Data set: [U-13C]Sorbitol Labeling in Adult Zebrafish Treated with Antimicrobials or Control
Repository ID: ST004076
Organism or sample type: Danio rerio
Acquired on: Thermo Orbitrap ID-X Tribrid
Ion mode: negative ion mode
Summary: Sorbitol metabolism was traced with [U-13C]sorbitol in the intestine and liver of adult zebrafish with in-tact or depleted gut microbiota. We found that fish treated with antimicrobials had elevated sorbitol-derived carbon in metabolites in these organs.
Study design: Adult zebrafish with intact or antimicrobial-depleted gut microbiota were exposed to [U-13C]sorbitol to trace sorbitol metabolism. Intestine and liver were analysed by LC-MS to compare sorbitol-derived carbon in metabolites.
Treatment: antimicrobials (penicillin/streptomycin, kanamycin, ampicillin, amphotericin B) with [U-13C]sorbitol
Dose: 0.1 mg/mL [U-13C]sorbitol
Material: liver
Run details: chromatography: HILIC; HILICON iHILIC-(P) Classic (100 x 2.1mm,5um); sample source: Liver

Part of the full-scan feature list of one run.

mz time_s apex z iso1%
259.065 570 5.6e3 - -
259.067 571 3.2e3 - -
85.029 572 5.0e3 - -
242.051 572 1.2e4 1 5
146.025 572 4.7e3 - -
124.007 573 1.1e5 - -
215.032 573 1.1e4 - -
99.006 573 5.4e3 - -
217.029 573 3.8e3 - -
94.981 574 5.0e4 - -
237.085 574 4.2e3 1 19
141.012 574 3.4e3 - -
146.966 574 8.2e4 - -
129.019 574 1.6e4 - -
99.020 574 4.8e3 - -
116.928 574 3.8e3 - -
182.989 575 1.0e5 - -
94.981 575 5.4e4 - -
96.970 575 1.5e4 - -
131.035 575 1.2e4 - -
121.031 575 5.0e3 - -
296.052 575 4.9e3 - -
174.992 575 3.9e3 - -
117.019 576 5.8e4 - -
73.030 576 3.6e4 - -
159.066 576 4.6e3 - -
89.024 577 1.0e5 - -
68.996 577 3.7e4 - -
141.020 577 1.2e4 - -
267.072 577 7.2e3 1 17
215.052 577 7.0e3 1 21
89.025 578 1.0e5 - -
156.991 578 2.4e4 - -
128.011 578 3.4e3 - -
159.030 578 9.5e3 - -
115.040 578 9.0e3 - -
135.030 578 5.7e3 - -
156.946 578 4.2e3 - -
346.043 579 9.5e3 - -
217.003 580 4.6e4 1 4
78.959 580 6.0e3 - -
270.101 580 6.0e3 - -
431.034 580 4.2e3 - -
243.009 580 7.0e3 - -
249.054 580 6.2e3 - -
106.041 581 5.1e3 - -
134.047 582 4.3e3 - -
86.515 582 3.5e3 - -
89.025 582 1.0e5 - -
428.059 582 2.3e4 1 11
693.119 582 7.8e3 - -
368.038 582 7.7e3 - -
158.046 582 4.5e3 - -
99.020 582 3.7e3 - -
171.102 582 3.7e3 - -
141.020 583 1.4e4 - -
409.051 583 1.1e4 - -
96.970 583 1.1e4 - -
248.973 583 7.3e3 - -
143.071 583 3.3e3 - -
75.009 584 1.0e4 - -
157.123 585 1.6e4 - -
347.054 585 1.3e4 - -
143.107 585 4.0e3 - -
510.062 585 3.4e3 1 22
337.077 585 3.3e3 1 17
89.024 585 1.0e5 - -
174.957 585 9.4e4 - -
255.233 585 2.5e4 - -
283.264 585 9.0e3 - -
202.079 585 7.6e3 - -
201.025 585 6.6e3 1 25
335.065 586 3.4e3 1 27
119.037 587 1.4e4 1 6
239.077 588 9.3e4 - -
147.030 588 4.4e4 1 4
129.056 588 6.7e3 - -
653.140 588 4.3e3 - -
125.900 588 7.2e4 - -
191.019 588 1.5e4 - -
121.029 588 6.1e3 - -
209.030 588 4.1e3 - -
114.936 589 3.4e4 - -
121.031 589 5.0e3 - -
141.013 589 4.2e3 - -
286.060 590 3.6e4 1 6
119.037 590 1.3e4 - -
143.021 590 3.6e3 - -
68.996 592 1.9e4 - -
306.096 592 4.4e3 - -
293.176 592 1.4e4 1 28
143.035 592 7.9e3 - -
180.032 592 3.7e3 - -
328.059 593 5.9e4 1 8
613.161 593 2.3e4 1 25
272.089 593 1.3e4 1 14
145.051 593 1.0e4 - -
288.065 593 5.4e3 1 22
635.142 593 4.2e3 - -
369.072 593 3.7e3 - -
324.094 594 4.9e4 1 7
180.030 594 8.4e3 - -
76.519 594 6.9e3 - -
325.096 594 4.7e3 - -
76.520 594 8.1e3 - -
112.052 595 3.5e3 - -
242.071 595 4.2e3 - -
191.021 596 4.5e3 - -
489.143 596 1.6e4 1 15
103.041 596 6.4e3 - -
160.911 596 5.5e3 - -
158.912 596 5.2e3 - -
101.025 596 5.1e3 - -
157.125 596 3.4e3 - -
78.959 597 5.1e4 - -
217.005 597 8.2e3 - -
175.047 597 8.8e3 - -
94.981 597 5.9e3 - -
132.042 597 4.2e3 - -
321.090 597 3.6e3 - -
141.020 598 1.6e4 - -
141.020 598 1.4e4 - -
112.987 598 9.4e3 - -
112.988 598 7.5e3 - -
78.959 599 6.1e4 - -
169.046 599 1.1e4 1 20
122.985 599 4.1e3 - -
68.996 599 5.1e3 - -
129.039 600 1.1e4 - -
145.052 600 6.2e3 - -
114.937 600 5.3e3 - -
146.078 600 5.1e3 - -
73.030 600 4.9e3 - -
146.067 600 3.5e3 - -
329.113 600 7.5e4 1 7
476.166 600 1.1e4 1 17
425.147 600 5.8e3 - -
103.060 600 5.7e3 - -
173.424 600 4.4e3 - -
78.959 601 3.6e4 - -
228.051 601 1.0e4 1 17
168.029 601 8.8e3 - -
293.099 601 8.3e3 - -
242.074 601 7.1e3 - -
173.423 601 4.5e3 - -
662.104 601 1.1e4 1 32
147.043 601 9.9e3 - -
147.031 602 4.8e3 - -
147.044 602 8.9e3 - -
143.036 602 6.8e3 - -
162.984 602 6.0e3 - -
321.088 602 4.7e3 - -
228.049 603 1.5e4 - -
293.102 603 3.8e3 - -
242.075 603 3.5e3 - -
168.028 603 1.8e4 - -
128.038 603 1.8e4 - -
147.053 603 1.4e4 - -
141.020 603 1.2e4 - -
119.038 603 8.6e3 - -
128.039 603 4.2e3 - -
130.088 603 3.9e3 - -
205.035 605 3.4e3 - -
154.027 605 3.3e3 - -
315.082 605 1.9e4 1 11
101.025 605 4.2e3 - -
337.083 606 4.2e3 - -
154.063 606 3.2e3 - -
173.057 607 9.2e3 - -
103.041 608 1.0e4 - -
146.052 608 8.7e3 - -
173.058 608 4.7e3 - -
225.063 608 4.4e3 1 17
125.900 609 5.3e4 - -
225.061 609 9.5e3 1 8
87.009 609 8.9e3 - -
177.040 609 4.1e3 - -
112.052 609 3.4e3 - -
181.038 610 6.1e3 - -
209.041 610 3.4e3 - -
89.025 611 8.8e4 - -
73.030 611 2.2e4 - -
161.045 611 9.4e3 - -
96.970 611 4.4e3 - -
337.063 611 3.3e3 - -
243.011 612 4.3e3 - -
68.996 612 2.9e4 - -
141.020 612 1.4e4 - -
145.014 612 8.0e3 - -
231.023 612 4.5e3 - -
98.025 613 1.1e5 1 2
89.025 613 9.7e4 1 2
248.975 613 3.9e3 - -
123.902 614 1.1e5 - -
134.866 614 4.8e3 - -
141.013 614 3.5e3 - -
101.024 615 2.9e4 1 4
83.025 615 1.5e4 - -
99.020 615 4.0e3 - -
141.020 615 1.9e4 - -
